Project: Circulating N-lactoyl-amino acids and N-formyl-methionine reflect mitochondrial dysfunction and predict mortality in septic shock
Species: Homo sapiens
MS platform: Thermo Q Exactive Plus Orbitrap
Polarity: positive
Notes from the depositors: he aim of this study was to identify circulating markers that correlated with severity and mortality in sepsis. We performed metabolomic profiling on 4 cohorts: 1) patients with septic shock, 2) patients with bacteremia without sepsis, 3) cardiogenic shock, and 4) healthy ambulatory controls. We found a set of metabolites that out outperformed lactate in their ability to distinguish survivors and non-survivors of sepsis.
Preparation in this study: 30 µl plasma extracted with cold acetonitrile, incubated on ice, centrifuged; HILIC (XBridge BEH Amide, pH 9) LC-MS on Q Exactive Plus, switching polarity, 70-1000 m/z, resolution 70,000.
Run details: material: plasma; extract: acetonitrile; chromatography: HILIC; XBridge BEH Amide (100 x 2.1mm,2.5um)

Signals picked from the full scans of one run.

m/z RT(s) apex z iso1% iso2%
255.047 422 1.4e5 - - -
132.077 422 8.2e4 - - -
98.071 422 7.8e4 - - -
501.199 422 7.4e4 - - -
255.134 422 5.9e4 - - -
203.053 422 5.8e4 - - -
263.038 422 5.4e4 - - -
273.144 422 3.8e4 - - -
402.098 422 3.4e4 - - -
315.186 423 8.8e5 1 7 -
114.092 423 4.8e5 - - -
114.066 423 4.7e5 1 6 -
291.155 423 3.6e5 1 11 -
169.058 423 2.2e5 - - -
359.125 423 2.1e5 1 16 -
219.134 423 1.5e5 - - -
430.162 423 1.2e5 - - -
281.049 423 1.1e5 - - -
224.095 423 1.0e5 - - -
297.175 423 1.0e5 - - -
157.074 423 9.7e4 - - -
185.032 423 8.6e4 - - -
375.099 423 8.1e4 - - -
277.029 423 8.1e4 - - -
84.081 423 8.0e4 - - -
289.072 423 7.8e4 - - -
571.069 423 7.8e4 - - -
198.085 423 6.2e4 - - -
593.051 423 6.1e4 - - -
293.003 423 5.8e4 - - -
314.182 423 5.8e4 - - -
261.077 423 5.5e4 - - -
194.103 423 5.0e4 - - -
446.136 423 4.9e4 - - -
334.137 423 4.9e4 - - -
318.177 423 4.2e4 - - -
82.053 423 4.1e4 - - -
122.027 423 4.0e4 - - -
336.009 423 3.9e4 - - -
284.172 423 3.8e4 - - -
199.069 423 3.8e4 - - -
260.074 423 3.8e4 - - -
93.045 423 3.8e4 - - -
494.967 423 3.7e4 - - -
262.081 423 3.7e4 - - -
528.198 423 3.7e4 - - -
457.161 423 3.6e4 - - -
305.045 423 3.4e4 - - -
572.236 423 3.3e4 - - -
278.987 425 1.1e6 1 5 11
284.995 425 3.9e5 1 7 9
178.059 425 2.0e5 - - -
304.162 425 2.0e5 - - -
306.977 425 1.8e5 - - -
577.086 425 4.7e4 - - -
346.970 425 4.6e4 - - -
300.969 425 4.6e4 - - -
193.010 425 4.4e4 - - -
151.984 425 4.2e4 - - -
615.033 425 4.1e4 - - -
233.150 430 6.7e5 1 11 -
204.135 430 2.9e5 1 8 -
194.033 430 4.2e4 - - -
266.161 430 3.5e4 - - -
225.124 431 3.6e5 1 13 8
226.116 431 3.2e5 1 9 -
242.090 431 1.7e5 - - -
290.146 431 1.6e5 - - -
245.057 431 3.6e4 - - -
302.135 432 3.1e5 1 13 -
315.071 432 2.1e5 - - -
196.010 432 1.3e5 - - -
234.918 432 1.1e5 - - -
288.088 432 5.4e4 - - -
223.075 432 5.2e4 - - -
155.043 432 4.7e4 - - -
156.072 432 4.2e4 - - -
177.999 432 4.0e4 - - -
214.059 432 3.6e4 - - -
168.946 433 1.3e5 - - -
472.986 433 5.2e4 - - -
254.975 433 4.2e4 - - -
370.074 435 5.4e4 - - -
206.055 437 8.2e4 - - -
258.663 437 4.4e4 - - -
241.070 439 9.0e5 2 20 -
184.074 439 7.7e5 1 5 -
144.102 439 1.8e5 - - -
232.141 439 5.4e4 - - -
294.155 439 4.5e4 - - -
262.051 440 3.8e4 - - -
304.162 442 4.3e5 1 12 -
290.146 444 1.1e5 - - -
288.167 444 8.2e4 - - -
730.238 444 4.7e4 - - -
279.155 445 1.8e5 1 13 -
263.160 445 6.9e4 - - -
272.172 445 4.4e4 - - -
144.928 446 3.8e5 - - -
276.156 446 1.1e5 - - -
226.905 446 5.8e4 - - -
184.108 446 3.7e4 - - -
262.140 448 1.0e5 - - -
451.005 448 6.0e4 - - -
184.920 449 5.1e4 - - -
203.158 451 9.5e4 - - -
172.108 451 7.8e4 - - -
689.211 451 5.6e4 - - -
203.163 451 5.1e4 - - -
684.257 451 3.9e4 - - -
71.060 453 4.2e4 - - -
204.148 454 2.9e5 - - -
188.116 454 1.4e5 - - -
164.074 454 1.2e5 - - -
375.224 454 9.4e4 - - -
158.129 454 9.2e4 - - -
250.892 454 5.3e4 - - -
70.065 454 4.8e4 - - -
479.004 454 4.1e4 - - -
88.076 455 4.6e5 - - -
186.912 455 1.5e5 - - -
244.166 455 9.8e4 - - -
164.921 455 7.8e4 - - -
457.022 455 6.0e4 - - -
202.886 455 4.7e4 - - -
160.902 455 4.4e4 - - -
399.145 457 4.0e5 1 16 4
226.988 457 3.7e4 - - -
242.642 460 4.3e4 - - -
313.120 467 2.0e5 2 30 -
236.998 467 9.6e4 - - -
142.939 467 5.8e4 - - -
119.082 467 3.3e4 - - -
164.930 468 5.7e5 - - -
180.904 468 1.5e5 - - -
188.140 468 1.4e5 - - -
239.002 468 1.1e5 - - -
242.908 468 7.7e4 - - -
279.686 468 6.2e4 2 34 -
340.884 468 3.9e4 - - -
246.933 468 3.6e4 - - -
174.124 470 1.5e5 - - -
278.881 470 3.9e4 - - -
262.907 472 1.7e5 - - -
284.889 472 6.7e4 - - -
214.032 472 6.4e4 - - -
289.151 472 4.0e4 - - -
221.150 473 1.0e5 - - -
293.171 476 4.7e4 - - -
164.930 477 5.5e5 - - -
220.926 477 1.8e5 - - -
204.135 477 5.1e4 - - -
300.892 477 5.0e4 - - -
75.055 479 5.1e5 - - -
74.097 479 3.3e5 - - -
389.973 479 1.2e5 - - -
361.020 479 6.0e4 - - -
78.956 479 5.3e4 - - -
487.950 479 4.4e4 - - -
124.938 479 3.4e4 - - -
127.098 480 1.9e5 - - -
115.095 480 5.0e4 - - -
465.968 480 4.7e4 - - -
87.046 480 4.2e4 - - -
132.077 480 3.7e4 - - -
117.074 481 6.4e5 - - -
70.065 481 4.8e5 - - -
175.109 481 3.7e5 - - -
133.101 481 1.2e5 - - -
133.104 481 9.1e4 - - -
151.601 481 5.5e4 - - -
116.066 482 6.0e4 - - -
74.023 482 5.6e4 - - -
73.063 482 5.5e4 - - -
542.102 482 3.4e4 - - -
205.155 484 1.0e6 1 10 -
127.098 484 6.8e5 1 6 -
219.083 484 2.9e5 - - -
217.054 484 1.6e5 - - -
297.020 484 1.4e5 - - -
295.078 484 8.9e4 - - -
235.057 484 7.5e4 - - -
287.244 484 6.2e4 - - -
259.064 484 6.1e4 - - -
146.081 484 5.7e4 - - -
129.114 484 5.4e4 - - -
319.001 484 5.1e4 - - -
173.103 484 4.7e4 - - -
233.027 484 4.5e4 - - -
179.090 484 4.4e4 - - -
520.121 484 4.1e4 - - -
312.994 484 3.4e4 - - -
489.192 484 3.4e4 - - -
394.997 484 3.3e4 - - -
197.101 485 9.3e5 1 7 -
155.079 485 7.2e5 - - -
158.093 485 5.2e5 1 8 -
177.061 485 5.2e5 1 8 -
275.038 485 1.7e5 - - -
349.230 485 1.5e5 - - -
213.075 485 1.4e5 - - -
145.108 485 1.0e5 - - -
98.060 485 8.7e4 - - -
331.133 485 8.0e4 - - -
114.103 485 6.5e4 - - -
218.150 485 5.1e4 - - -
253.096 485 4.1e4 - - -
87.079 485 3.9e4 - - -
471.129 485 3.6e4 - - -
117.074 486 9.3e5 - - -
133.092 486 1.1e5 - - -
246.181 487 8.6e5 1 14 -
84.044 487 1.9e5 - - -
85.076 487 1.6e5 - - -
175.197 487 1.5e5 - - -
112.087 487 1.5e5 - - -
175.105 487 9.0e4 - - -
193.035 487 7.2e4 - - -
176.390 487 4.5e4 - - -
146.093 487 3.8e4 - - -
175.111 489 6.8e5 - - -
70.065 489 6.7e5 1 9 -
102.091 489 6.6e5 1 5 -
191.139 489 6.1e5 1 9 -
88.076 489 5.3e5 - - -
80.050 489 4.0e5 - - -
311.035 489 1.7e5 - - -
114.055 489 1.6e5 - - -
133.092 489 1.5e5 - - -
345.149 489 1.5e5 - - -
252.134 489 1.4e5 - - -
175.132 489 1.4e5 - - -
175.043 489 1.2e5 - - -
157.108 489 1.1e5 - - -
177.119 489 8.1e4 - - -
327.008 489 7.8e4 - - -
161.121 489 7.1e4 - - -
74.024 489 7.0e4 - - -
117.068 489 6.7e4 - - -
138.053 489 5.8e4 - - -
133.105 489 4.3e4 - - -
443.125 489 3.9e4 - - -
373.015 489 3.9e4 - - -
133.149 489 3.8e4 - - -
297.041 489 3.7e4 - - -
365.188 489 3.6e4 - - -
122.096 489 3.5e4 - - -
132.077 489 3.5e4 - - -
175.113 490 5.8e5 - - -
99.092 490 2.5e5 1 10 -
289.053 490 2.0e5 - - -
171.053 490 1.7e5 - - -
162.126 490 8.8e4 - - -
117.102 490 7.1e4 - - -
113.107 490 6.6e4 - - -
205.092 490 5.4e4 - - -
477.150 490 5.1e4 - - -
337.182 490 5.0e4 - - -
239.106 490 4.5e4 - - -
323.166 490 4.4e4 - - -
303.069 490 3.6e4 - - -
191.077 491 1.1e6 1 7 -
129.102 491 3.9e5 1 10 -
128.071 491 2.6e5 - - -
100.076 491 2.1e5 - - -
100.112 491 2.1e5 1 11 -
98.097 491 1.8e5 - - -
134.094 491 1.6e5 - - -
185.069 491 1.6e5 - - -
207.051 491 1.6e5 - - -
183.110 491 1.5e5 - - -
359.164 491 1.4e5 - - -
279.203 491 1.3e5 1 18 -
492.115 491 9.0e4 - - -
231.069 491 8.5e4 - - -
273.080 491 8.0e4 - - -
293.218 491 6.5e4 - - -
190.157 491 6.2e4 - - -
85.065 491 6.0e4 - - -
112.076 491 5.3e4 - - -
265.187 491 5.3e4 - - -
387.030 491 4.2e4 - - -
485.144 491 4.2e4 - - -
479.123 491 4.2e4 - - -
463.161 491 4.0e4 - - -
211.074 491 3.9e4 - - -
172.133 491 3.8e4 - - -
361.122 491 3.8e4 - - -
225.207 491 3.7e4 - - -
409.012 491 3.4e4 - - -
75.055 492 5.4e5 - - -
97.076 492 1.6e5 - - -
536.078 492 6.7e4 - - -
143.118 492 4.6e4 - - -
465.107 492 4.6e4 - - -
367.031 492 4.3e4 - - -
175.087 492 4.2e4 - - -
638.220 492 4.0e4 - - -
345.049 492 3.6e4 - - -
439.203 492 3.4e4 - - -
101.107 493 4.8e4 - - -
70.065 495 5.3e5 - - -
147.118 495 1.1e5 - - -
130.091 495 5.0e4 - - -
116.084 495 4.6e4 - - -
179.128 496 1.6e5 2 20 -
260.197 496 1.4e5 - - -
357.249 496 1.2e5 - - -
514.097 496 1.1e5 - - -
147.121 496 4.4e4 - - -
102.091 497 6.5e5 - - -
116.077 497 4.5e4 - - -
156.082 497 3.5e4 - - -
144.102 498 1.7e5 - - -
99.067 500 7.8e4 - - -
126.091 501 4.2e4 - - -
185.129 502 3.4e4 - - -
158.922 503 1.0e5 - - -
163.108 503 5.7e4 - - -
132.077 503 3.5e4 - - -
144.982 505 2.0e5 - - -
116.075 507 1.3e5 - - -
128.954 509 7.0e5 - - -
500.081 509 6.5e4 - - -
284.889 509 3.8e4 - - -
309.166 510 8.3e4 1 19 -
142.061 510 3.8e4 - - -
133.093 512 7.3e4 - - -
116.084 512 3.4e4 - - -
175.135 514 4.0e4 - - -
176.141 516 5.4e4 - - -
130.123 516 5.0e4 - - -
87.046 521 3.3e4 - - -
128.954 524 6.5e5 - - -
325.161 528 4.1e4 - - -
298.188 529 2.8e5 1 12 -
478.099 529 5.0e4 - - -
88.076 530 5.1e5 - - -
348.014 530 6.5e4 - - -
176.103 534 3.8e4 - - -
315.105 536 3.5e4 - - -
87.046 538 3.6e4 - - -
159.149 539 1.7e5 1 9 -
124.039 539 4.5e4 - - -
367.991 540 9.6e5 1 12 -
235.093 540 7.0e5 - - -
147.077 540 6.0e5 - - -
389.973 540 4.7e5 1 12 -
331.054 540 3.7e5 1 11 7
177.087 540 3.6e5 1 7 -
465.968 540 2.4e5 - - -
344.014 540 2.3e5 1 12 -
443.986 540 1.9e5 1 15 -
487.950 540 1.7e5 - - -
302.020 540 1.5e5 1 11 -
383.965 540 1.4e5 - - -
405.947 540 1.2e5 - - -
324.002 540 8.5e4 - - -
509.933 540 7.9e4 1 16 -
734.975 540 7.6e4 - - -
471.977 540 6.1e4 - - -
708.038 540 5.3e4 1 32 -
565.927 540 5.2e4 - - -
467.951 540 4.6e4 - - -
691.011 540 4.4e4 - - -
712.993 541 9.3e4 1 31 -
363.036 541 8.7e4 - - -
365.996 541 6.3e4 - - -
109.060 541 3.5e4 - - -
315.065 545 1.0e5 - - -
756.957 545 4.5e4 1 40 -
788.988 545 3.6e4 - - -
466.971 545 3.4e4 - - -
521.964 545 3.3e4 - - -
236.096 547 6.2e4 - - -
114.066 548 4.5e5 - - -
124.039 548 4.0e4 - - -
128.954 550 5.0e5 - - -
445.969 550 5.5e4 - - -
154.061 550 4.8e4 - - -
315.099 554 9.3e4 - - -
315.095 555 7.3e4 - - -
124.039 562 4.2e4 - - -
423.987 562 3.5e4 - - -
543.946 564 4.0e4 - - -
503.924 564 3.7e4 - - -
104.071 566 3.6e5 - - -
87.046 571 3.3e4 - - -
156.077 572 1.1e6 - - -
103.123 578 3.6e4 - - -
156.077 585 1.0e6 - - -
128.954 590 6.7e5 - - -
128.954 598 7.1e5 - - -
147.113 602 5.4e5 - - -
142.948 616 8.1e5 - - -
128.954 616 7.4e5 - - -
339.038 616 9.0e4 - - -
257.074 616 4.6e4 - - -
242.907 639 8.0e4 - - -
128.954 645 7.2e5 - - -
